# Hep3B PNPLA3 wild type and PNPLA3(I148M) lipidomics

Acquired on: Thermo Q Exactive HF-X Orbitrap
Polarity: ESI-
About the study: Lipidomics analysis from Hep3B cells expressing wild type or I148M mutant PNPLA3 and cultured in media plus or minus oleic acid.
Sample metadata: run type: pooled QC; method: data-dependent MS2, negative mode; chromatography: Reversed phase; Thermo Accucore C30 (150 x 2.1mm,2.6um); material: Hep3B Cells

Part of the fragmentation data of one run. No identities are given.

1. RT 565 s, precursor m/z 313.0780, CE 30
91.0211 33
176.8724 17
212.8119 100
212.8249 39
302.8319 32

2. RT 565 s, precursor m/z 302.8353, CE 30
56.9541 35
61.0230 35
212.9738 58
214.9988 100
215.0103 69

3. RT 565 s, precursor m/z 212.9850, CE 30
51.9191 3
68.9946 4
73.0855 3
112.9847 4
118.9230 8
166.9931 4
168.9885 100
198.9558 3

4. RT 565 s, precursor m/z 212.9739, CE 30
112.9844 3
118.9233 9
134.8992 3
166.9928 6
168.9885 100
173.0435 3

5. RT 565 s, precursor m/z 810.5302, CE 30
56.9973 23
62.0717 30
69.9761 24
95.9476 26
119.1065 25
126.8266 23
192.1743 25
241.2170 34
263.7811 31
302.8232 100
302.8469 55
403.7207 29
437.1079 29
626.3110 29

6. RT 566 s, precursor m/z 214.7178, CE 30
62.0430 100
67.0851 73
74.9160 67
101.0150 71
197.1179 99

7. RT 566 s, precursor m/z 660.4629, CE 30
81.1016 26
104.0734 23
146.0147 23
175.1931 23
253.2169 71
269.2998 24
302.8354 100
400.1400 27
476.5298 27
534.9244 26

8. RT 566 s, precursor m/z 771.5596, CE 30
55.9977 3
66.0666 2
77.9260 3
152.9947 3
279.2327 98
281.2484 100
302.8192 4
302.8395 7
343.2523 3
360.8920 3
455.1711 3
472.0560 3
558.9711 3
599.5115 3
604.4193 3
608.4706 3
615.9332 3
702.3926 3

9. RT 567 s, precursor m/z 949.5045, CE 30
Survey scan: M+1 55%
203.9774 36
252.7771 39
286.8768 32
302.8216 100
302.8441 55
519.1238 41
527.9422 38
564.1951 34
597.3576 37
703.6599 52
907.7832 36

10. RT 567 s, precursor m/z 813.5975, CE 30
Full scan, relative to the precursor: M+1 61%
112.9842 100
136.9092 19
140.8284 17
212.9757 33
212.9870 83
213.0021 18
258.7740 21
270.3040 20
302.8293 56
362.7577 17
428.0702 20
472.5771 19
585.9577 20
607.7197 20
656.0719 21

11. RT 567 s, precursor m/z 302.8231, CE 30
54.0620 30
54.1277 23
68.1631 25
69.3775 24
109.4972 27
116.2692 30
141.7000 28
174.9085 30
214.6940 100
262.3348 25

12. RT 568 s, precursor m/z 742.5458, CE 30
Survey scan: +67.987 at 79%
62.0586 25
95.9362 24
119.0334 20
137.0071 19
148.0714 24
196.9783 25
302.8310 100
431.7369 25
455.1094 25
583.6384 25

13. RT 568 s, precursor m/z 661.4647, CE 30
62.0085 21
64.9653 17
73.0872 17
81.0917 18
99.1358 16
146.1881 17
211.1281 24
211.1359 84
211.1487 100
253.2181 30
254.2205 23
302.8245 40
302.8420 23
544.0044 20

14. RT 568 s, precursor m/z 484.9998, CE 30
65.9740 11
211.1187 21
211.1309 100
211.1442 25
211.1540 16
250.8496 11
253.0568 11
302.8188 18
302.8362 24
418.6869 12

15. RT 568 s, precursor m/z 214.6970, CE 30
52.6509 80
64.3534 87
74.3687 94
79.6646 98
91.1795 84
115.6497 98
119.4515 92
128.5093 97
164.6515 100
208.7133 93

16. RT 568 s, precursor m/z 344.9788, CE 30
58.0657 34
58.9546 37
151.9061 38
152.0108 34
215.0186 100
252.0863 35
280.9830 60
299.3576 37

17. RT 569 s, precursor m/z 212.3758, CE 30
65.9506 4
88.1160 4
103.8605 4
118.9232 4
166.9933 4
168.9886 100

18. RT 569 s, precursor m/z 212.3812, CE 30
54.8996 5
112.9843 4
118.9229 9
154.1071 5
168.9885 100
195.1267 5
207.1082 5

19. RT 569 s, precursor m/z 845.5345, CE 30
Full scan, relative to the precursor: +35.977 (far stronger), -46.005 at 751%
68.8964 26
92.1045 32
167.9164 35
194.7989 27
213.1371 100
213.1494 66
234.0955 28
307.2640 39
614.3766 30
810.3396 32

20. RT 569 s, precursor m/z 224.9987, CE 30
62.0580 32
111.0053 100
164.8952 37
181.0079 49
224.9988 99

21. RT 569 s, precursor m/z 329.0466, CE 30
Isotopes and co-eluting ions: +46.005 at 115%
131.0984 48
155.0136 75
244.2246 49
302.8252 100
322.0591 50

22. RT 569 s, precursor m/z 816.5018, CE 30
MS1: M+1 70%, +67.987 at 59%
107.1278 27
112.9844 78
173.1978 21
214.9449 100
214.9559 42
309.7350 25
418.4720 28
647.5184 26
700.5737 29

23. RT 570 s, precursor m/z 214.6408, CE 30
99.0137 100
101.9304 78
104.0305 98
122.0107 87
160.8861 83
180.1404 87

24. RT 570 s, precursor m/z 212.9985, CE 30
65.9198 3
70.0434 4
85.0574 4
118.9234 8
122.9023 4
168.9886 100

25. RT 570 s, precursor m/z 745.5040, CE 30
67.0775 7
78.9579 17
118.8633 6
136.0596 6
144.9287 5
168.0422 72
171.1289 7
213.1059 20
213.1189 19
253.2172 13
255.2329 12
256.0128 7
279.2320 9
302.8345 7
306.9122 7
424.0193 7
465.0260 8
487.7807 7
502.4464 7
551.3621 6
567.6066 6
590.1155 8
685.5295 100

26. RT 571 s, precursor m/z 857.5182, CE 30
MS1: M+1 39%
110.0946 53
129.0681 56
178.9409 59
235.0618 62
302.8264 100
376.2595 62
424.6727 62
580.1450 76
647.6270 65
818.1588 63

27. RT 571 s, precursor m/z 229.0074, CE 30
50.9843 5
68.9945 10
112.9844 100
132.9907 8
142.9145 4
182.9878 40

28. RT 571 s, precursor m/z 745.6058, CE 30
78.9579 22
99.0764 8
117.1215 8
138.9307 8
168.0424 66
255.2329 12
302.8353 11
364.3429 8
394.6581 8
489.0268 8
504.0833 9
549.3871 8
652.1277 9
685.5291 100

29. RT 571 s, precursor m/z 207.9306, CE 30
50.0815 88
52.2601 100
54.5719 88
55.1034 86
65.7248 84
76.6883 81
80.1990 92
80.6048 85
81.3369 78
84.6334 80
96.8415 100
101.3621 80
145.1752 78
154.8051 88

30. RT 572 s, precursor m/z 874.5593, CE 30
61.0268 26
62.0930 53
74.8832 29
85.0677 32
92.0600 34
201.1504 29
259.1833 33
302.8222 100
302.8431 62
311.3622 31
393.0173 34
484.7831 36
647.4657 34
703.5115 48
853.8182 30

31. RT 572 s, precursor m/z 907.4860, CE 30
152.9948 31
241.0118 68
281.2486 100
283.2434 20
302.8305 52
327.2324 28
388.1974 10
388.7020 13
417.2401 20
485.4212 15
513.5320 12
579.2925 14
703.5297 12

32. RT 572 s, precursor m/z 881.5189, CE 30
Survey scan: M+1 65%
88.0770 20
121.0039 16
127.9406 20
153.8914 16
212.0305 100
212.0427 43
241.0108 24
255.2338 21
279.1915 18
302.8340 44
506.5750 20
532.7775 23
663.9744 21
684.4425 19
707.3486 21
773.7839 21

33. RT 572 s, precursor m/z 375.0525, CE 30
62.0531 29
181.0301 25
241.1943 26
302.8259 100

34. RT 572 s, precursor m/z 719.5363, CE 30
76.9083 45
139.0151 45
140.8973 39
302.8209 100
378.4443 41
475.2027 47
614.5075 47
650.7308 48

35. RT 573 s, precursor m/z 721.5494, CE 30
62.0782 36
62.0814 27
270.0963 21
302.8266 100
338.9461 25
377.3524 26
582.0532 22
601.8417 23
661.5281 41
702.3156 32

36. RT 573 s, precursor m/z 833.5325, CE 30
87.8773 21
139.1505 22
156.1920 24
171.0136 22
214.2627 100
295.2640 44
302.8258 30
449.7519 30
457.4471 28

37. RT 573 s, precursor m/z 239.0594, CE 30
54.9368 14
59.8925 14
102.9559 21
180.8188 15
184.0300 16
195.1386 49
214.2489 60
214.2622 24
223.0278 100

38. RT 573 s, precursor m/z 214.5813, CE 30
106.9312 90
120.0358 92
166.0827 96
187.9435 100

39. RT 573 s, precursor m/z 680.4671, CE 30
281.8159 25
302.8307 100
479.3264 27
569.4791 30
592.4852 31
666.9902 28

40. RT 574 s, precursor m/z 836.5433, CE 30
84.1088 80
88.9732 83
154.1941 84
377.4464 81
479.1274 100
494.5938 87
572.8125 83
656.1925 84
